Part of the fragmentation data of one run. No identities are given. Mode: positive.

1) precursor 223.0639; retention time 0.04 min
58.066: 12.0
102.949: 4.9
113.964: 13.9
114.948: 6.3
119.049: 11.3
131.974: 4.3
132.959: 8.7
137.964: 19.0
141.959: 12.5
149.023: 9.1
153.959: 11.7
155.975: 92.7
156.983: 36.7
159.946: 11.4
159.969: 11.6
163.039: 5.6
174.993: 19.3
177.957: 61.3
178.123: 10.3
182.962: 10.5
200.972: 100.0
223.064: 6.2

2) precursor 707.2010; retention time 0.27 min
112.896: 32.9
114.893: 12.2
122.925: 26.0
193.998: 16.0
195.978: 1.6
195.997: 3.4
205.998: 6.2
206.886: 11.4
223.024: 1.8
223.974: 1.2
261.927: 9.6
277.960: 4.0
280.818: 1.2
288.015: 2.0
290.849: 1.3
363.071: 1.2
383.094: 10.2
421.049: 3.4
485.304: 13.7
486.306: 4.5
493.072: 1.3
707.201: 100.0

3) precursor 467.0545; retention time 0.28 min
112.896: 4.8
122.925: 5.6
136.940: 4.9
383.095: 100.0
384.099: 16.4
421.050: 29.6
422.053: 4.6

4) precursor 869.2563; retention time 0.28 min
112.896: 100.0
114.893: 33.0
122.924: 52.3
124.923: 5.3
150.940: 4.1
165.966: 4.8
193.998: 22.9
205.998: 16.8
206.886: 25.5
208.972: 4.7
223.025: 5.0
223.972: 4.0
261.928: 30.2
288.014: 6.6
290.845: 4.5
345.382: 3.7
383.095: 63.4
485.303: 17.0
486.305: 5.3
525.121: 7.8
545.151: 5.6
850.174: 4.1

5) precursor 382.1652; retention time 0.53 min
84.960: 6.2
111.044: 3.2
174.044: 3.0
184.028: 38.0
202.039: 100.0
203.042: 6.6
220.049: 11.4
283.096: 43.6
284.099: 6.4

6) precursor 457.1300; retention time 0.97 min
69.034: 2.8
70.065: 3.5
75.044: 2.3
84.081: 2.8
86.097: 2.5
99.044: 10.1
111.044: 2.4
119.049: 2.6
129.054: 3.3
136.076: 74.5
137.079: 5.8
293.149: 12.0
457.132: 100.0

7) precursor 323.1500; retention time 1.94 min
70.066: 3.2
72.081: 5.7
74.990: 7.5
83.049: 13.8
86.097: 4.0
114.091: 11.1
122.071: 4.2
131.053: 100.0
131.118: 17.4
132.056: 6.1
193.108: 68.1
194.112: 6.9
220.134: 4.1
279.170: 21.7
323.153: 5.8

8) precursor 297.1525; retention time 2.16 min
83.022: 8.4
84.081: 2.2
194.115: 48.5
195.119: 4.9
237.121: 73.3
238.124: 9.0
297.153: 100.0

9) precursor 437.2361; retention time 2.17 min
70.065: 2.6
72.081: 3.2
86.096: 3.2
95.060: 2.2
98.096: 20.0
110.071: 17.8
119.060: 2.5
136.087: 22.9
164.082: 5.0
164.118: 6.0
176.118: 4.2
190.134: 2.3
220.108: 70.2
235.155: 49.7
263.150: 17.8
281.160: 5.4
295.176: 11.5
394.245: 16.6
437.236: 100.0

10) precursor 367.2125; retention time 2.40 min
70.065: 52.1
72.081: 37.5
81.070: 34.8
84.081: 51.8
85.029: 50.1
86.096: 78.3
95.086: 43.3
107.086: 38.9
119.085: 96.3
120.011: 51.3
126.091: 82.3
131.086: 42.1
133.101: 37.3
145.101: 52.7
157.101: 38.1
173.129: 60.8
182.080: 37.4
267.174: 41.6
285.186: 63.5
331.191: 47.3
349.200: 81.3
367.215: 100.0

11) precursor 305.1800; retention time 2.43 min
83.086: 5.8
95.086: 3.3
126.091: 7.8
136.076: 8.7
138.091: 5.3
146.027: 5.2
152.071: 3.6
164.071: 33.4
165.074: 3.9
180.102: 100.0
181.106: 12.4
182.081: 7.5
201.094: 4.5
287.138: 5.2
288.124: 3.6

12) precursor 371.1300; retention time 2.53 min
88.076: 6.2
126.091: 4.3
148.076: 12.4
166.086: 100.0
167.090: 10.1
228.123: 4.1
273.160: 4.9
291.170: 10.2

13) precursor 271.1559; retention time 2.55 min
61.040: 56.0
69.070: 49.2
81.070: 54.6
83.086: 42.4
91.054: 43.8
93.070: 45.9
95.086: 58.0
105.070: 51.7
121.101: 48.9
125.096: 51.8
133.065: 46.1
137.060: 51.4
144.066: 85.8
147.117: 52.0
171.117: 75.9
175.112: 42.1
189.127: 65.0
193.122: 72.9
207.138: 52.8
211.132: 63.0
217.122: 100.0
235.133: 63.9

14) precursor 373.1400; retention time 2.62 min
83.086: 4.2
108.081: 15.6
122.027: 3.1
126.091: 8.7
130.050: 4.3
145.101: 3.2
150.091: 18.1
168.102: 100.0
169.105: 10.2
191.106: 3.1
227.143: 8.1
275.175: 12.6
293.185: 33.1
294.189: 6.7

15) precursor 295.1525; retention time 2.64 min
72.081: 5.2
81.070: 4.7
83.086: 5.3
84.081: 4.5
87.044: 4.2
95.085: 5.0
105.070: 4.1
107.085: 4.5
121.065: 4.4
121.101: 5.5
126.091: 8.9
133.101: 4.1
194.117: 6.2
206.118: 4.2
213.128: 5.4
231.139: 10.7
245.091: 6.1
249.146: 6.3
259.133: 6.6
277.143: 10.5
278.174: 4.4
295.152: 100.0

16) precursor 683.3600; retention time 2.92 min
70.066: 3.4
148.073: 3.9
164.071: 24.0
180.102: 13.0
182.081: 50.8
183.084: 6.1
202.084: 5.7
204.063: 21.9
210.113: 3.4
247.133: 6.3
305.185: 3.7
327.168: 6.0
345.179: 6.9
361.174: 100.0
362.178: 20.3

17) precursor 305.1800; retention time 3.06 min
83.086: 5.1
126.091: 8.6
138.091: 3.5
180.102: 100.0
181.105: 11.8

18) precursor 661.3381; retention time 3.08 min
126.091: 7.6
166.086: 11.5
168.102: 6.6
180.102: 13.0
211.144: 7.0
217.071: 17.5
266.102: 13.5
294.096: 13.2
303.169: 10.5
305.185: 7.2
311.080: 4.7
321.180: 8.0
333.062: 4.6
341.147: 100.0
342.151: 17.9
343.163: 24.3
344.169: 9.2
431.181: 6.9
433.197: 25.7
434.200: 7.7
500.240: 4.9
518.249: 7.5

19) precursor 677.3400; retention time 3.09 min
83.086: 8.7
126.091: 24.3
150.091: 7.5
166.086: 6.6
168.102: 11.2
180.102: 16.9
196.097: 6.8
289.119: 7.4
303.168: 8.5
311.080: 16.0
321.181: 14.0
324.108: 10.3
333.062: 57.6
334.065: 8.7
338.124: 11.0
339.126: 9.9
343.162: 15.6
349.138: 7.3
367.209: 100.0
368.211: 18.2
416.219: 10.5
474.224: 6.9

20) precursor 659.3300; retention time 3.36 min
138.091: 6.9
164.107: 13.6
166.086: 31.4
166.123: 7.1
180.102: 11.9
192.102: 12.0
206.081: 8.0
209.128: 53.5
248.092: 8.3
266.102: 54.7
267.105: 6.9
276.086: 6.5
290.102: 8.7
294.097: 50.8
295.100: 7.8
296.112: 8.4
303.169: 10.7
305.185: 11.3
308.112: 7.9
415.187: 10.7
433.197: 100.0
434.200: 26.8

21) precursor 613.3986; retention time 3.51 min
122.096: 15.8
126.091: 6.0
164.107: 10.5
180.102: 22.8
181.106: 6.9
182.118: 100.0
183.121: 8.6
247.180: 18.7
287.139: 3.5
288.143: 5.2
289.191: 4.7
303.170: 4.8
304.173: 5.5
307.201: 67.6
308.204: 12.1
344.172: 3.9
345.177: 3.7
362.180: 3.5
469.252: 3.8
487.263: 7.0
594.337: 3.2

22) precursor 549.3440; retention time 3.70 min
299.175: 38.7
300.182: 100.0
301.186: 18.2
424.259: 7.6
425.267: 12.2
549.343: 28.9

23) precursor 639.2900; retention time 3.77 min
124.076: 20.5
180.102: 100.0
223.144: 25.7
234.100: 18.9
276.110: 18.3
277.118: 53.6
301.154: 25.7
317.113: 55.0
335.123: 71.6
345.145: 68.4
347.161: 18.4
357.144: 29.5
359.124: 40.0
372.131: 19.9
373.140: 16.6
377.135: 65.8
387.154: 16.5
415.150: 95.3
416.153: 20.2
417.166: 54.9
516.234: 44.9
639.297: 21.8

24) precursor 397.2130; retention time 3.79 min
55.055: 3.8
83.086: 9.2
126.091: 11.1
272.128: 100.0
273.131: 19.7
397.218: 7.7

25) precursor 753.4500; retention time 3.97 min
217.086: 55.3
218.090: 5.9
253.159: 4.1
299.164: 10.0
313.179: 6.6
331.190: 31.3
345.170: 100.0
346.172: 18.6
355.263: 10.8
373.274: 6.1
421.212: 3.4

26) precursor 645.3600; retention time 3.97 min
126.091: 3.3
148.076: 9.3
159.080: 4.5
180.102: 100.0
181.105: 8.7
203.106: 6.7
267.174: 3.2
269.190: 3.9
285.148: 3.9
305.185: 5.2
313.179: 16.3
314.183: 3.8
315.195: 3.3
331.190: 32.2
332.193: 6.7

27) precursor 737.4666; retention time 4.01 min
159.081: 11.2
203.107: 16.4
267.174: 13.0
285.148: 8.0
285.184: 3.6
313.179: 47.9
314.183: 8.5
331.190: 100.0
332.193: 20.2
353.248: 7.4
371.258: 7.7
389.269: 5.9

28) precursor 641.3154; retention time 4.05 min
83.086: 5.6
126.091: 7.7
162.092: 7.0
180.102: 14.8
206.081: 11.5
223.108: 47.7
224.092: 9.8
224.111: 6.9
257.128: 16.3
301.154: 90.7
302.158: 16.8
303.133: 16.9
328.141: 13.6
329.149: 20.8
355.263: 6.1
401.171: 8.2
413.171: 9.6
429.166: 52.3
430.169: 13.0
431.181: 21.9
516.234: 100.0
517.237: 30.5

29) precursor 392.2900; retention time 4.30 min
95.083: 7.2
105.068: 7.1
107.083: 8.6
109.099: 6.5
119.083: 7.4
121.099: 7.6
133.099: 9.0
135.114: 6.8
145.099: 8.4
147.114: 10.7
149.021: 9.8
159.114: 12.3
161.130: 13.0
199.148: 6.3
207.138: 6.8
213.164: 19.6
337.251: 10.5
355.263: 100.0
356.266: 36.1
357.274: 8.7
373.273: 18.5
374.277: 6.6

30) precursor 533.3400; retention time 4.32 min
69.070: 7.7
81.070: 12.7
93.070: 8.9
95.086: 10.4
105.070: 7.4
107.086: 8.4
109.101: 12.2
119.085: 6.9
121.101: 8.2
123.081: 8.5
125.096: 6.9
133.101: 8.0
135.117: 7.6
151.075: 7.0
167.070: 6.8
169.086: 6.7
189.111: 6.8
277.215: 8.9
293.210: 7.4
295.227: 8.1
297.185: 6.8
533.342: 100.0

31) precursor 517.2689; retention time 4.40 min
95.086: 4.0
107.086: 3.5
166.086: 46.7
167.090: 3.8
168.102: 13.2
180.102: 3.2
225.091: 6.6
227.107: 3.8
291.169: 10.0
293.185: 4.5
392.186: 100.0
393.189: 25.7

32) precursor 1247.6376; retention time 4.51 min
180.102: 38.8
181.105: 3.3
252.032: 3.0
333.126: 7.9
347.105: 15.4
359.105: 20.3
364.121: 3.0
365.116: 100.0
366.119: 13.4
377.116: 5.3
472.190: 11.3
526.200: 3.8
651.284: 39.2
652.288: 11.9

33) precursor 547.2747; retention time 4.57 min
108.081: 3.9
151.039: 100.0
152.042: 7.4
168.102: 39.0
169.105: 3.6
180.102: 14.2
255.101: 68.3
256.105: 11.2
293.185: 24.0
294.188: 3.4

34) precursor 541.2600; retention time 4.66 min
95.088: 3.5
109.103: 3.5
121.103: 3.1
148.075: 5.1
149.098: 4.4
202.084: 3.5
315.167: 100.0
316.171: 15.3
541.261: 19.0

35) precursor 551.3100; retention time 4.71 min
83.087: 6.0
126.091: 8.1
239.130: 3.2
284.164: 3.4
312.159: 8.3
426.228: 100.0
427.231: 28.2
551.310: 11.8

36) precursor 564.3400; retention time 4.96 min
67.055: 46.3
71.086: 55.0
81.070: 94.7
83.086: 46.3
93.070: 63.7
95.085: 100.0
105.070: 56.5
107.086: 64.3
109.101: 89.1
119.085: 56.2
121.101: 65.7
122.027: 43.9
125.096: 46.5
130.050: 55.2
133.101: 53.2
135.117: 52.3
147.117: 44.1
149.096: 57.8
159.117: 50.9
174.055: 47.1
355.264: 51.6
447.346: 44.7

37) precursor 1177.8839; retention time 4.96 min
135.117: 4.3
149.132: 3.3
161.132: 3.5
175.148: 3.6
195.138: 4.7
215.179: 5.9
221.154: 4.5
229.195: 3.5
243.210: 4.0
247.169: 3.7
321.257: 4.3
339.268: 11.4
357.279: 100.0
358.282: 18.7
375.289: 5.8

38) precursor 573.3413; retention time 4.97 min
146.058: 18.8
148.073: 23.1
180.102: 5.5
202.084: 100.0
203.087: 9.2
281.162: 5.9
315.167: 64.1
316.171: 10.0
327.168: 33.6
328.171: 6.1
573.342: 19.6

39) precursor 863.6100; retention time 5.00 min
397.310: 3.2
398.313: 3.2
413.267: 25.2
414.270: 5.6
471.309: 12.5
472.311: 9.2
473.324: 100.0
474.328: 25.3

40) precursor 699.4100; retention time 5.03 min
81.070: 62.0
95.086: 58.7
99.080: 46.5
109.101: 52.9
159.116: 49.8
251.179: 65.9
253.195: 87.6
269.189: 74.3
277.217: 46.7
285.185: 61.4
293.211: 50.2
297.184: 90.1
299.199: 67.6
313.179: 53.8
315.195: 100.0
331.190: 72.9
333.205: 65.1
361.173: 52.2
367.209: 55.5
383.222: 57.7
447.347: 46.4
699.414: 54.1

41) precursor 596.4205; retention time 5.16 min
81.070: 4.7
95.085: 3.9
107.085: 3.7
147.117: 4.2
159.117: 4.2
161.132: 3.2
180.102: 46.9
181.105: 6.8
189.112: 5.9
213.163: 4.4
245.154: 4.4
247.169: 3.8
303.169: 13.8
304.172: 3.9
319.242: 3.8
337.252: 7.1
345.181: 5.4
355.263: 100.0
356.267: 32.2
373.274: 5.5
470.263: 4.0
543.368: 4.7

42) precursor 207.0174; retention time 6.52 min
59.050: 7.0
73.065: 37.7
115.964: 100.0
133.975: 28.6
149.071: 6.0
156.991: 4.6
165.114: 12.9
165.991: 12.2
166.097: 6.9
184.001: 15.4

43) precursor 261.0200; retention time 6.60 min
121.966: 5.2
152.984: 7.8
170.995: 22.4
176.001: 57.7
194.011: 100.0
195.014: 8.4
217.028: 6.4
238.001: 34.2

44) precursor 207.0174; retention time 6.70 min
59.050: 5.1
73.065: 35.2
115.964: 100.0
116.053: 4.8
133.975: 34.1
149.071: 6.0
156.991: 5.1
165.114: 12.4
165.991: 11.2
166.097: 5.3
184.001: 21.1

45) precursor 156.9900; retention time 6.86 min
74.938: 22.8
92.948: 9.2
102.091: 16.7
115.087: 8.1
115.964: 100.0
133.974: 27.5
156.990: 3.2

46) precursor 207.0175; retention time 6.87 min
59.050: 5.0
73.065: 33.3
115.964: 100.0
133.975: 30.2
149.071: 5.8
156.991: 5.6
165.114: 12.1
165.991: 11.3
166.098: 7.4
184.001: 15.2

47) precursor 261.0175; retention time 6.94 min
121.966: 12.2
132.839: 3.4
152.984: 15.4
170.995: 21.2
176.001: 47.7
194.011: 100.0
195.014: 11.8
219.990: 7.8
238.002: 38.8
239.003: 3.8
257.013: 3.9

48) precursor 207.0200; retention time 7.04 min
59.050: 5.6
73.065: 36.0
115.964: 100.0
124.087: 5.6
133.975: 29.3
149.071: 7.3
156.991: 8.0
165.113: 14.6
165.991: 11.9
166.097: 8.7
184.001: 17.2

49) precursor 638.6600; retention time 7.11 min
53.913: 3.4
81.069: 4.4
162.832: 4.5
240.171: 5.2
255.285: 4.7
274.345: 4.9
309.325: 50.5
310.310: 100.0
311.317: 5.9
327.336: 22.7
466.792: 5.1
488.227: 6.0
502.570: 4.9
593.598: 21.1
594.602: 5.9
607.276: 5.9

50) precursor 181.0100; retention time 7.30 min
98.961: 9.3
114.956: 3.3
116.972: 100.0
117.980: 4.2
125.972: 4.9
138.102: 4.0
139.098: 3.3
139.988: 84.0
140.996: 15.2
148.962: 3.9

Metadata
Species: Rattus norvegicus
Mass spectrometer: Q Exactive
Material: feces
Study: ONR RatStudy
Accession: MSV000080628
